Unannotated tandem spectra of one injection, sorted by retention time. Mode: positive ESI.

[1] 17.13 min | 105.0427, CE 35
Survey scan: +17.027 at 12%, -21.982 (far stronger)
52.9231 (10), 54.0235 (9), 60.0454 (10), 64.0165 (13), 87.0558 (100), 99.0810 (11)

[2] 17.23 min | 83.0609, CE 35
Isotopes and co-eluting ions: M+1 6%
61.7833 (1), 83.0609 (100)

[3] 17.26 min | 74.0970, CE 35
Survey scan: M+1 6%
57.0706 (1), 74.0970 (100)

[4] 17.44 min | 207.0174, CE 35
73.0654 (37), 83.0613 (6), 83.9763 (5), 100.0246 (6), 115.9644 (100), 116.9723 (8), 118.0347 (5), 124.0874 (7), 133.9747 (40), 142.9754 (7), 143.0309 (28), 148.0878 (6), 156.9910 (15), 158.0106 (8), 165.1139 (34), 166.0982 (8), 184.0017 (6)

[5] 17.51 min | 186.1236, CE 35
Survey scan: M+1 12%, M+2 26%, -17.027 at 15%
81.0706 (2), 121.9663 (1), 123.1172 (3), 128.9536 (3), 151.0744 (1), 168.1026 (1), 186.1242 (100)

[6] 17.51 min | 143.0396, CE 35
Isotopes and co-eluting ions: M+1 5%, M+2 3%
55.9404 (2), 70.8849 (2), 78.9977 (4), 97.0080 (19), 100.0515 (3), 101.0717 (4), 102.0135 (7), 102.0552 (3), 120.0238 (100), 125.0715 (6), 143.0393 (14)

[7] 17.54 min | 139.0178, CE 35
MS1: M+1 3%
56.9655 (100), 67.0963 (10), 97.0657 (11), 98.0973 (14), 101.8644 (10), 121.0402 (15)

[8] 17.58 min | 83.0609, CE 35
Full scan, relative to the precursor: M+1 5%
54.2317 (1), 54.7898 (1), 56.3513 (1), 62.1476 (1), 62.9273 (1), 66.6908 (1), 69.4607 (1), 83.0610 (100)

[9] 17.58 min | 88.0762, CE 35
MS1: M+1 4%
70.0658 (19), 88.0762 (100)

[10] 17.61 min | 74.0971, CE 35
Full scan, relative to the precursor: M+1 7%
57.0706 (1), 74.0971 (100)

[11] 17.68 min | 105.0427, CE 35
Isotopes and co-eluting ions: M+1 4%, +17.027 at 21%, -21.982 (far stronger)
64.0165 (12), 87.0559 (100)

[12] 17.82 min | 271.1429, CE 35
58.0145 (3), 60.0564 (9), 63.9712 (3), 87.0692 (3), 109.1027 (5), 182.8871 (4), 212.0952 (100), 213.0992 (5)

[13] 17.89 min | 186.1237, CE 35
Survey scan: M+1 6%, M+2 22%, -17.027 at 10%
81.0704 (3), 83.9966 (1), 123.1172 (3), 128.9540 (2), 140.1183 (1), 151.0763 (1), 186.1241 (100)

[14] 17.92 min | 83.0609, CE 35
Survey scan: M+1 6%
56.0502 (2), 69.9251 (1), 71.4430 (1), 81.4214 (1), 83.0610 (100)

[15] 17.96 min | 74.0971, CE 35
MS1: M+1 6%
57.0706 (1), 74.0971 (100)

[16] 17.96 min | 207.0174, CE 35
73.0655 (25), 83.9764 (6), 89.0606 (5), 100.0247 (9), 115.9644 (100), 116.9723 (10), 124.0878 (8), 125.0196 (5), 133.1343 (5), 133.9745 (45), 143.0307 (22), 156.9913 (22), 158.0113 (6), 165.1134 (28), 166.0981 (7), 184.0013 (8)

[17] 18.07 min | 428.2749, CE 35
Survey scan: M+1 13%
193.1333 (100), 328.2088 (59), 328.7549 (62)

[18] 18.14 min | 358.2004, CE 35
52.0548 (72), 56.0742 (77), 279.7222 (100), 313.1240 (90)

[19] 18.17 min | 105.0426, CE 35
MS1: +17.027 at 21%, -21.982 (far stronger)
54.9781 (8), 60.0454 (9), 87.0558 (100), 95.0499 (11)

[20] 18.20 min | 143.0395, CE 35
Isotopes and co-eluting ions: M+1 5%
63.9257 (2), 75.9858 (2), 78.9977 (4), 79.0186 (4), 97.0081 (17), 100.1124 (2), 101.0715 (4), 102.0137 (7), 102.0556 (3), 102.0919 (3), 120.0238 (100), 125.0714 (5), 143.0395 (16)

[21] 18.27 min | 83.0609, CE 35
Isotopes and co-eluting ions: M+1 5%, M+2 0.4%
50.4871 (1), 61.9468 (2), 62.5462 (1), 83.0609 (100)

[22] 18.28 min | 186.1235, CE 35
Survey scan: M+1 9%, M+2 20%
60.0771 (1), 81.0705 (2), 87.9974 (1), 123.1173 (3), 128.1414 (1), 128.9535 (1), 138.1671 (1), 151.0764 (1), 186.1242 (100)

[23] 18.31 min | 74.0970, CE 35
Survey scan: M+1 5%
57.0707 (1), 74.0971 (100)

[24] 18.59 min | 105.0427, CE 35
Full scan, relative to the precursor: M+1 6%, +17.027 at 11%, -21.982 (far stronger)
53.9276 (10), 87.0560 (100)

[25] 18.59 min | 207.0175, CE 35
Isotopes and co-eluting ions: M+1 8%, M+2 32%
59.0499 (5), 73.0655 (27), 83.0612 (6), 100.0249 (8), 115.9643 (100), 116.9723 (8), 124.0877 (9), 124.1191 (5), 133.9746 (38), 142.9751 (5), 143.0300 (23), 148.0872 (5), 152.9593 (4), 156.9910 (15), 158.0114 (9), 165.1134 (21), 179.2159 (5), 184.0013 (5)

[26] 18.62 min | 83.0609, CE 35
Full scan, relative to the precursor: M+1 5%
50.8785 (1), 56.0502 (1), 81.0037 (1), 83.0610 (100)

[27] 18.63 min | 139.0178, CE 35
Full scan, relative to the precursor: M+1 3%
56.9656 (100), 60.9227 (9), 95.0248 (12), 111.0559 (12), 121.0399 (15)

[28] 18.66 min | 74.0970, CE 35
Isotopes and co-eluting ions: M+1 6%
57.0706 (1), 74.0971 (100)

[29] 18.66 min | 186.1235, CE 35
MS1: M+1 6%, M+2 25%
56.9479 (1), 62.8884 (1), 81.0705 (2), 85.0653 (2), 117.0877 (1), 123.0807 (2), 124.1128 (1), 168.1021 (1), 186.1242 (100)

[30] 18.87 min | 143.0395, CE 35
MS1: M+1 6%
72.0816 (2), 78.9975 (3), 97.0081 (14), 101.0717 (3), 102.0136 (8), 102.0223 (3), 102.0560 (4), 120.0238 (100), 125.0715 (5), 139.0545 (2), 143.0394 (12)

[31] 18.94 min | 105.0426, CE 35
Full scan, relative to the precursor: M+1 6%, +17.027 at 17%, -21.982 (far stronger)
79.0550 (12), 87.0558 (100), 88.0766 (12)

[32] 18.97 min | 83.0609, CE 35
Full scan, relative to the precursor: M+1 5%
55.9705 (1), 59.0499 (1), 83.0610 (100)

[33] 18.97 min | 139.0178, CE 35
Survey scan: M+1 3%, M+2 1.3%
56.9656 (100), 97.9921 (11), 98.0974 (10), 121.0766 (9)

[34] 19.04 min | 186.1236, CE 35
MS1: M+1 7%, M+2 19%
60.8983 (1), 80.9849 (1), 81.0705 (2), 96.9467 (1), 123.0806 (1), 123.1169 (2), 140.1189 (2), 151.0762 (1), 186.1242 (100)

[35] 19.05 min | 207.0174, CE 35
51.0814 (4), 59.0500 (8), 70.9689 (5), 73.0654 (35), 100.0248 (13), 107.0864 (7), 108.0594 (6), 115.9644 (100), 116.9723 (6), 118.0346 (5), 133.9749 (44), 143.0304 (21), 156.9909 (14), 165.1132 (29), 165.9907 (6), 184.0013 (9)

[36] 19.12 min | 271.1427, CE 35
60.0564 (6), 70.9098 (2), 212.0951 (100), 213.0990 (5), 245.8870 (2)

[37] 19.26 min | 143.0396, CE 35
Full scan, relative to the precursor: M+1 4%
78.9976 (2), 79.0185 (3), 85.9462 (2), 88.0238 (3), 97.0081 (18), 101.0718 (4), 102.0135 (6), 102.0557 (3), 120.0239 (100), 125.0713 (4), 143.0397 (12)

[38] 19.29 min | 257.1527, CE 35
53.8402 (5), 67.2353 (7), 74.3921 (5), 86.4734 (6), 98.3766 (6), 106.3984 (6), 120.6038 (6), 194.1179 (10), 212.0955 (100), 229.1485 (7)

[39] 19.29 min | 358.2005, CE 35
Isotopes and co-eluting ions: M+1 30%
56.0644 (67), 79.9136 (83), 89.9543 (74), 91.0550 (100), 149.0236 (95), 157.9862 (95)

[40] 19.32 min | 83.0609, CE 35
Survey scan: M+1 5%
52.9489 (1), 66.7983 (1), 69.8639 (1), 70.2224 (1), 79.7923 (1), 81.1007 (1), 83.0610 (100)

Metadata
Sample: a blank or control run
Accession: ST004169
